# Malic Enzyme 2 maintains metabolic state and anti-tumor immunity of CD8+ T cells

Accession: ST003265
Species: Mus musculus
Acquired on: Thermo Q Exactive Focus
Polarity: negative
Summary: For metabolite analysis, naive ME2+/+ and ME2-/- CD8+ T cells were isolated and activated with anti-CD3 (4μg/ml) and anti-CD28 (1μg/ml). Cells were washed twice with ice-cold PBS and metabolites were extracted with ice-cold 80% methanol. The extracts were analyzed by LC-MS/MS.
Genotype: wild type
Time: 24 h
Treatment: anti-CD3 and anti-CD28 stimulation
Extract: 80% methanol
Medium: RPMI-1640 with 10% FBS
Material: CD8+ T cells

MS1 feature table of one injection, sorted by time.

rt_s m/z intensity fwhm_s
137 249.153 1.5e5 6
137 121.944 1.4e5 8
138 182.989 7.0e5 181
138 104.026 2.0e5 10
138 222.898 1.6e5 9
138 224.895 1.4e5 10
139 154.948 5.1e5 35
139 393.042 1.6e5 4
141 269.132 1.3e5 4
143 279.926 1.7e5 8
143 337.170 1.7e5 6
143 249.033 1.5e5 5
143 915.601 1.4e5 6
144 564.345 5.6e5 5
144 107.025 2.4e5 6
144 580.341 1.8e5 24
144 109.041 1.4e5 11
144 91.030 1.3e5 7
145 433.264 1.1e6 6
145 359.296 1.0e6 5
145 483.170 4.4e5 5
145 271.228 3.5e5 5
145 554.338 3.0e5 6
145 769.504 1.8e5 5
145 339.328 1.6e5 6
145 367.359 1.6e5 21
145 106.041 9.0e5 6
145 333.092 5.6e5 5
145 255.114 4.8e5 5
145 279.922 3.1e5 7
145 695.313 3.0e5 5
145 265.141 2.7e5 4
145 337.312 2.6e5 6
145 407.296 2.6e5 5
145 100.946 1.6e5 13
145 357.281 1.3e5 4
146 137.025 1.1e6 5
146 277.145 1.0e6 5
146 311.296 8.1e5 5
146 333.280 6.8e5 5
